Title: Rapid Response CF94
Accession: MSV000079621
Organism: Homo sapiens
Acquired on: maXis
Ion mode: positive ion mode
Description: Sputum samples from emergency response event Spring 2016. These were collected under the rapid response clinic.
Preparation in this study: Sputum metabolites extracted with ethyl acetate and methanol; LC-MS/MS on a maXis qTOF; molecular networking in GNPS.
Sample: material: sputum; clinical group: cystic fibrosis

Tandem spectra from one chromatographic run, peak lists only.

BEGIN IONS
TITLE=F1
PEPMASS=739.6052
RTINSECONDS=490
184.0725 100
185.0753 16
186.0758 10
381.2951 22
381.3482 2
382.3001 6
535.5092 2
681.4876 3
736.5799 3
END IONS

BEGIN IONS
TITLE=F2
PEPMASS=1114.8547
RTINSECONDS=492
185.0768 19
301.1471 11
397.1775 12
470.2690 11
551.4884 10
589.5470 10
699.4663 11
704.4958 10
729.5967 12
742.5394 13
752.5392 11
754.5552 11
756.5477 100
756.6666 10
757.5506 71
758.5624 17
758.6423 10
759.5540 11
760.5989 20
763.6382 11
809.6439 19
815.5935 12
END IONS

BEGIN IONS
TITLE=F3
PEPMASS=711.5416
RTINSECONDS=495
117.0853 9
117.1103 11
125.0005 9
146.9848 10
164.0135 12
184.0715 100
185.0727 14
186.0782 14
188.0728 9
206.0632 9
221.1411 9
293.1330 11
339.2943 11
355.2539 9
381.2956 17
528.4683 11
528.5019 12
652.0037 9
652.4749 14
653.4583 14
655.4635 11
711.5391 11
END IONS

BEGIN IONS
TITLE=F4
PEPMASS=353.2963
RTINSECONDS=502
97.1016 10
109.0998 11
111.0840 10
123.0855 10
147.1480 11
148.0874 9
151.1117 10
154.0975 11
157.1250 10
173.1328 9
179.0648 9
184.0719 100
184.1059 15
185.0768 20
193.1991 9
203.1826 12
261.2435 10
264.2763 16
266.2794 9
279.0897 12
293.1327 13
334.3136 12
END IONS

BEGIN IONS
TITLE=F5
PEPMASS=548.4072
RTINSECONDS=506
95.0846 15
151.1438 10
155.0090 17
169.0512 8
177.1684 7
209.0788 11
210.2214 9
225.0751 9
250.2491 9
328.3118 8
333.0578 10
356.1538 8
376.3927 100
377.3948 41
378.4000 9
394.4069 50
394.4471 7
395.4070 7
476.3886 8
530.3957 10
531.3935 10
548.4022 24
END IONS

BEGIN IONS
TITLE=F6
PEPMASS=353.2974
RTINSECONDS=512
72.1030 12
104.1080 12
113.0830 11
135.1127 14
137.1302 13
167.1002 14
178.0448 11
180.1570 13
184.0727 100
184.1056 14
185.0797 11
203.1826 13
207.2029 11
208.1255 11
217.1127 13
251.2337 13
255.1367 13
275.1618 10
283.1021 10
305.2795 10
312.3318 12
335.2882 10
END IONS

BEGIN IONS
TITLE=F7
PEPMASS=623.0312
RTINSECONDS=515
109.0759 31
177.1285 31
184.0717 28
193.1274 24
255.1274 27
264.2627 50
285.1831 30
289.1984 24
329.9523 34
353.9549 28
365.3426 30
376.7447 28
405.4960 27
413.9736 36
446.1918 28
452.2966 27
455.9812 27
540.0152 88
559.0535 27
578.6469 25
593.3854 27
623.0308 100
END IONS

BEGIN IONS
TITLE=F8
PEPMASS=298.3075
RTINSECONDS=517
102.0919 35
110.1017 8
116.1090 10
121.1023 12
123.1142 11
125.0982 13
130.1372 13
131.0817 11
131.1317 19
143.0825 10
155.0912 12
158.1483 9
159.0921 9
200.1934 11
201.2015 8
214.2085 12
217.1188 14
225.1107 12
235.8011 8
241.0834 12
256.2618 10
298.3055 100
END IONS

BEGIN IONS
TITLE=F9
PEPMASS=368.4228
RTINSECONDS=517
95.0851 9
95.9359 9
111.1197 6
116.1066 8
125.0027 8
134.1051 5
135.0482 6
137.0745 8
138.0513 7
184.0741 23
201.1592 8
213.1163 7
230.1942 5
264.1884 5
264.2682 23
265.2622 8
267.1010 5
296.1491 7
311.1179 10
312.3252 8
324.3151 5
368.4200 100
END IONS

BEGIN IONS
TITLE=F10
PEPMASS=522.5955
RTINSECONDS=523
121.1046 12
184.0654 15
221.2417 10
236.0424 8
251.1586 7
256.8704 7
266.2117 10
270.3123 16
339.2825 8
341.2662 9
350.3691 11
384.2865 10
431.3448 8
441.8026 9
449.3467 11
464.3952 8
491.0202 9
497.2992 7
499.8423 10
516.9039 9
519.3382 8
522.5957 100
END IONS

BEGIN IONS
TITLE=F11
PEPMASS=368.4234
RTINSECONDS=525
97.0704 9
105.0696 5
110.1059 5
121.0980 6
123.1143 11
138.0561 7
144.0662 5
148.0852 5
184.0716 11
184.1005 4
193.1109 6
220.1638 5
245.0813 6
264.2643 7
267.2668 5
268.2665 6
268.9821 5
295.1068 6
324.3192 6
334.2850 4
337.1257 4
368.4211 100
END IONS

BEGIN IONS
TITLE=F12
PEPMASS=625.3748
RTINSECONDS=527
123.0880 14
138.0516 12
168.0669 12
177.0892 10
184.0737 12
186.0748 12
187.0875 11
223.0658 17
264.2734 20
277.1346 13
299.0746 10
315.1035 12
341.2996 11
366.1456 19
371.0917 18
429.0880 13
521.5880 11
527.8076 11
616.3770 11
622.0292 100
623.0356 40
623.5106 20
END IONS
